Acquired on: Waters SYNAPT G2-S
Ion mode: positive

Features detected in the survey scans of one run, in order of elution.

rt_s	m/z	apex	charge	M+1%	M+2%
790	115.778	6.6e2	-	-	-
790	182.081	5.9e2	-	-	-
790	182.618	5.4e2	-	-	-
792	279.094	5.8e2	-	-	-
792	182.780	5.6e2	-	-	-
794	426.737	8.6e2	-	-	-
794	182.652	7.4e2	-	-	-
794	115.771	5.2e2	-	-	-
795	115.794	8.2e2	-	-	-
795	182.703	5.4e2	-	-	-
795	114.129	5.4e2	-	-	-
795	180.520	5.3e2	-	-	-
797	745.269	1.1e3	-	-	-
797	114.093	5.4e2	-	-	-
799	427.234	8.2e2	-	-	-
800	182.715	6.9e2	-	-	-
802	180.462	8.3e2	-	-	-
802	182.604	7.2e2	-	-	-
803	427.227	5.9e2	-	-	-
803	115.657	5.9e2	-	-	-
805	115.743	8.2e2	-	-	-
806	115.876	7.0e2	-	-	-
808	115.815	1.1e3	-	-	-
808	115.722	9.3e2	-	-	-
808	115.784	6.9e2	-	-	-
808	115.905	5.3e2	-	-	-
809	115.735	1.1e3	-	-	-
809	182.655	9.8e2	-	-	-
809	115.765	7.8e2	-	-	-
810	115.698	7.6e2	-	-	-
810	114.052	6.8e2	-	-	-
810	182.758	5.1e2	-	-	-
811	189.179	1.0e3	-	-	-
811	117.102	8.3e2	-	-	-
811	115.760	7.5e2	-	-	-
811	810.374	6.8e2	1	34	-
811	659.229	6.7e2	-	-	-
811	279.093	5.5e2	-	-	-
812	114.073	9.7e2	-	-	-
812	115.838	5.7e2	-	-	-
812	180.446	5.4e2	-	-	-
813	115.706	6.7e2	-	-	-
813	182.721	5.3e2	-	-	-
814	113.984	8.2e2	-	-	-
814	115.653	7.3e2	-	-	-
814	115.821	6.6e2	-	-	-
814	115.680	5.5e2	-	-	-
815	116.332	8.5e2	-	-	-
815	557.219	6.2e2	-	-	-
815	449.202	5.5e2	-	-	-
815	643.254	5.3e2	-	-	-
816	155.070	5.2e2	-	-	-
816	182.696	5.2e2	-	-	-
816	115.870	5.1e2	-	-	-
817	115.854	6.1e2	-	-	-
819	299.110	2.6e3	1	17	-
819	182.738	6.2e2	-	-	-
819	115.659	6.0e2	-	-	-
819	115.804	5.9e2	-	-	-
819	363.165	5.1e2	-	-	-
820	401.120	1.5e3	1	24	-
820	385.147	1.3e3	-	-	-
820	487.156	1.0e3	1	32	-
820	573.194	8.4e2	-	-	-
821	471.183	8.1e2	-	-	-
821	115.412	5.7e2	-	-	-
823	315.084	1.8e3	-	-	-
826	834.250	5.9e2	-	-	-
826	283.128	5.4e2	-	-	-
827	254.104	5.4e2	-	-	-
828	226.107	2.8e3	-	-	-
828	299.150	1.1e3	-	-	-
829	136.062	1.0e3	-	-	-
831	172.152	7.2e2	-	-	-
833	100.076	2.8e3	1	9	-
836	837.236	8.9e2	-	-	-
838	156.066	6.1e2	-	-	-
840	401.120	6.3e2	-	-	-
844	516.540	1.0e3	-	-	-
844	838.232	5.7e2	1	27	-
848	487.506	1.7e3	-	-	-
850	422.472	6.3e2	1	34	-
851	429.088	6.6e2	-	-	-
852	341.018	1.2e3	-	-	-
852	415.034	8.0e2	-	-	-
853	342.018	5.6e2	-	-	-
854	326.965	6.4e2	-	-	-
857	279.093	6.8e2	-	-	-
859	836.244	7.9e2	1	42	-
860	266.999	5.8e2	-	-	-
860	542.566	5.1e2	-	-	-
863	415.036	9.5e2	-	-	-
864	780.708	5.2e2	-	-	-
865	355.069	1.9e3	-	-	-
865	281.051	1.6e3	-	-	-
866	537.164	5.5e2	-	-	-
866	820.737	5.3e2	1	47	-
867	570.596	1.3e3	1	44	-
867	782.721	5.1e2	-	-	-
870	836.767	5.2e2	1	50	-
870	808.736	5.0e2	-	-	-
874	822.752	7.2e2	-	-	-
874	836.780	5.5e2	-	-	-
874	834.752	5.5e2	1	52	-
875	796.737	6.9e2	-	-	-
876	356.070	7.3e2	-	-	-
876	810.752	7.2e2	1	49	-
877	552.633	1.1e3	-	-	-
877	848.769	6.0e2	-	-	-
878	516.540	5.5e2	-	-	-
878	706.131	5.3e2	-	-	-
881	613.185	1.2e3	-	-	-
881	810.758	6.2e2	-	-	-
881	763.217	5.8e2	-	-	-
882	522.596	1.3e3	1	48	-
884	665.581	6.3e2	-	-	-
887	824.767	5.9e2	-	-	-
889	423.197	5.1e2	-	-	-
893	689.196	5.1e2	-	-	-
894	763.213	5.2e2	-	-	-
895	780.147	6.5e2	1	37	-
896	100.076	5.8e2	-	-	-
897	779.141	5.7e2	-	-	-
899	762.217	1.6e3	-	-	-
902	326.377	8.9e2	-	-	-
914	799.247	6.5e2	1	78	-
923	762.226	6.9e2	-	-	-
924	762.207	7.3e2	-	-	-
926	689.197	7.0e2	-	-	-
937	401.216	5.5e2	-	-	-
949	763.216	6.0e2	1	28	-
958	799.241	6.0e2	-	-	-
963	763.224	5.3e2	-	-	-
966	305.303	2.5e3	1	16	-
966	169.133	7.1e2	-	-	-
969	208.169	1.7e3	-	-	-
970	537.164	1.5e3	-	-	-
970	402.408	6.2e2	-	-	-
970	423.198	6.2e2	1	20	-
970	570.595	5.6e2	-	-	-
979	688.198	1.5e3	-	-	-
979	538.161	1.0e3	-	-	-
979	530.527	5.7e2	-	-	-
979	429.087	5.5e2	1	40	-
980	762.214	1.5e3	1	37	-
981	522.595	5.6e2	1	51	-
982	799.245	9.6e2	-	-	-
982	503.106	6.0e2	-	-	-
982	837.236	5.1e2	-	-	-
983	130.159	7.9e2	-	-	-
984	124.087	7.4e2	-	-	-
984	326.965	5.1e2	-	-	-
985	536.164	2.6e3	-	-	-
990	182.190	6.3e2	-	-	-
994	782.153	5.6e2	-	-	-
995	516.544	6.6e2	-	-	-
996	538.161	9.3e2	-	-	-
997	241.272	9.9e2	-	-	-
1000	341.018	7.2e2	-	-	-
1000	763.218	5.2e2	1	60	-
1006	570.596	5.8e2	1	48	-
1008	429.088	5.6e2	-	-	-
1011	614.174	6.5e2	-	-	-
1016	487.505	1.8e3	-	-	-
1016	708.130	7.9e2	-	-	-
1018	516.539	7.0e2	-	-	-
1022	230.248	1.1e3	-	-	-
1024	194.154	7.3e2	-	-	-
1024	258.279	6.2e2	-	-	-
1025	269.303	8.0e2	-	-	-
1030	389.395	5.2e2	-	-	-
1032	341.017	5.7e2	-	-	-
1035	537.164	1.5e3	-	-	-
1037	801.237	9.2e2	-	-	-
1039	538.163	1.0e3	1	39	13
1039	226.180	5.9e2	-	-	-
1041	570.595	5.2e2	-	-	-
1045	761.219	1.8e3	-	-	-
1045	614.180	8.1e2	-	-	-
1046	281.090	5.7e2	-	-	-
1047	633.111	9.3e2	-	-	-
1047	111.092	5.1e2	-	-	-
1048	631.112	1.7e3	-	-	-
1056	130.159	1.1e3	-	-	-
1056	802.245	8.6e2	-	-	-
1062	614.176	5.6e2	-	-	-
1063	801.246	1.7e3	1	37	-
1063	781.154	8.9e2	-	-	-
1063	762.228	5.5e2	-	-	-
1066	799.246	2.3e3	-	-	-
1067	800.247	2.2e3	-	-	-
1067	613.181	1.2e3	-	-	-
1067	160.901	1.1e3	-	-	-
1072	178.873	7.0e2	-	-	-
1072	528.513	5.6e2	1	47	-
1074	139.915	6.1e2	-	-	-
1075	688.192	7.8e2	-	-	-
1076	632.113	1.0e3	-	-	-
1078	708.134	7.0e2	-	-	-
1078	570.595	6.2e2	-	-	-
1079	709.132	5.3e2	-	-	-
1083	279.095	6.4e2	-	-	-
1086	836.242	6.1e2	-	-	-
1087	800.250	1.5e3	-	-	-
1092	835.248	6.5e2	-	-	-
1093	230.248	5.2e2	-	-	-
1094	705.131	2.9e3	1	64	-
1098	707.129	2.0e3	-	-	-
1099	780.150	2.0e3	-	-	-
1100	389.396	5.1e2	-	-	-
1104	801.252	8.4e2	1	55	-
1105	782.147	9.4e2	-	-	-
1106	708.128	8.8e2	1	54	-
1106	632.113	6.3e2	-	-	-
1111	781.148	1.9e3	-	-	-
1111	326.377	9.6e2	-	-	-
1114	530.527	6.4e2	-	-	-
1115	779.149	2.6e3	-	-	-
1116	112.896	1.1e3	-	-	-
1116	294.929	8.3e2	-	-	-
1118	114.893	6.7e2	-	-	-
1118	783.146	5.8e2	-	-	-
1120	801.253	7.2e2	-	-	-
1120	376.934	6.2e2	-	-	-
1122	780.150	2.0e3	-	-	-
1122	707.129	1.8e3	-	-	-
1122	460.478	5.9e2	-	-	-
1122	551.622	5.8e2	-	-	-
1123	136.940	5.3e2	-	-	-
1124	782.148	8.9e2	-	-	-
1124	516.540	6.7e2	-	-	-
1125	285.334	9.8e2	-	-	-
1125	376.931	6.1e2	-	-	-
1125	488.509	5.3e2	-	-	-
1125	230.247	5.1e2	-	-	-
1126	143.031	1.0e3	-	-	-
1126	278.953	5.4e2	-	-	-
1128	452.917	5.3e2	-	-	-
1128	102.968	5.1e2	-	-	-
1130	242.985	6.4e2	-	-	-
1132	762.225	6.0e2	-	-	-
1140	241.988	6.2e2	-	-	-
1141	125.025	5.6e2	-	-	-
1142	613.185	8.7e2	-	-	-
1152	687.199	1.8e3	-	-	-
1161	159.008	2.1e3	-	-	-
1164	260.957	6.6e2	-	-	-
1164	194.153	5.2e2	-	-	-
1164	187.075	5.2e2	-	-	-
1165	142.035	1.2e3	-	-	-
1166	158.012	2.9e3	-	-	-
1166	214.954	8.1e2	-	-	-
1169	241.988	6.5e2	-	-	-
1170	436.943	7.7e2	-	-	-
1171	257.967	1.2e3	-	-	-
1172	124.024	2.1e3	-	-	-
1172	688.207	6.5e2	-	-	-
1172	452.915	5.4e2	-	-	-
1173	338.967	1.6e3	-	-	-
1173	706.131	1.2e3	-	-	-
1173	782.148	6.7e2	-	-	-
1174	613.185	8.8e2	-	-	-
1174	262.981	5.3e2	-	-	-
1175	360.957	5.6e2	-	-	-
1175	420.968	5.1e2	-	-	-
1177	516.540	6.6e2	-	-	-
1179	102.968	6.6e2	-	-	-
1180	414.953	1.1e3	-	-	-
1185	785.230	5.4e2	-	-	-
1186	707.135	7.3e2	-	-	-
1187	762.226	5.8e2	-	-	-
1189	800.248	1.2e3	-	-	-
1189	780.152	1.1e3	-	-	-
1193	516.535	5.2e2	-	-	-
1196	782.143	6.4e2	-	-	-
1201	538.163	7.2e2	-	-	-
1201	414.956	6.4e2	-	-	-
1204	688.202	6.6e2	-	-	-
1205	835.226	7.5e2	-	-	-
1207	401.216	5.2e2	-	-	-
1216	708.132	5.1e2	-	-	-
1217	785.229	8.1e2	-	-	-
1217	528.513	5.2e2	-	-	-
1223	780.158	7.1e2	-	-	-
1223	782.152	5.1e2	-	-	-
1225	786.229	5.2e2	-	-	-
1227	800.233	5.8e2	-	-	-
1231	785.234	5.4e2	-	-	-
1236	836.228	6.9e2	-	-	-
1238	762.221	7.4e2	-	-	-
1256	708.127	5.3e2	-	-	-
1258	836.235	7.4e2	1	49	-
1260	460.477	7.0e2	-	-	-
1260	528.511	5.2e2	-	-	-
1261	102.968	5.2e2	-	-	-
1265	800.246	1.4e3	-	-	-
1266	258.280	6.1e2	-	-	-
1266	538.160	6.0e2	-	-	-
1269	528.511	5.3e2	1	40	-
1271	708.130	7.4e2	-	-	-
1271	802.241	5.9e2	1	66	-
1272	761.218	2.1e3	1	48	-
1279	801.250	5.7e2	-	-	-
1287	782.145	5.8e2	-	-	-
1296	706.130	1.2e3	-	-	-
1296	786.228	5.7e2	-	-	-
1297	551.631	1.1e3	-	-	-
1301	763.214	5.3e2	-	-	-
1301	613.187	5.3e2	-	-	-
1302	631.109	5.6e2	-	-	-
1305	516.540	7.2e2	-	-	-
1306	782.147	5.6e2	1	36	-
1308	688.205	6.3e2	-	-	-
1310	835.240	1.1e3	-	-	-
1315	708.129	5.4e2	-	-	-
1316	402.409	6.3e2	-	-	-
1317	785.231	7.6e2	-	-	-
1321	836.237	7.7e2	1	44	-
1322	360.958	5.3e2	-	-	-
1328	326.380	6.8e2	-	-	-
1332	279.093	1.0e3	-	-	-
1343	341.018	5.3e2	-	-	-
1344	537.165	7.2e2	-	-	-
1344	708.134	5.7e2	-	-	-
1359	787.231	5.5e2	1	30	-
1364	194.154	5.6e2	-	-	-
1365	285.334	8.0e2	-	-	-
1366	836.243	5.3e2	-	-	-
1374	785.231	5.9e2	-	-	-
1376	835.243	1.2e3	-	-	-
1389	708.129	6.2e2	-	-	-
1389	538.159	5.9e2	-	-	-
1389	537.161	5.5e2	-	-	-
1392	801.246	1.2e3	-	-	-
1396	415.036	5.2e2	-	-	-
1402	835.237	1.6e3	-	-	-
1404	538.164	6.5e2	-	-	-
1404	366.408	5.1e2	-	-	-
1409	124.087	6.1e2	-	-	-
1411	279.096	5.8e2	-	-	-
1412	460.477	5.1e2	-	-	-
1417	516.543	5.6e2	-	-	-
1418	402.409	6.1e2	1	40	-
1424	341.018	7.2e2	1	22	-
1426	799.252	1.3e3	-	-	-
1431	802.252	5.5e2	-	-	-
1438	688.192	7.0e2	-	-	-
1440	708.131	5.6e2	-	-	-
1440	835.248	5.5e2	-	-	-
1440	142.034	5.1e2	-	-	-
1450	707.134	6.8e2	-	-	-
1463	802.246	8.1e2	-	-	-
1463	538.162	5.9e2	-	-	-
1463	423.197	5.3e2	1	28	-
1476	801.255	6.3e2	-	-	-
1479	836.230	5.4e2	1	45	-
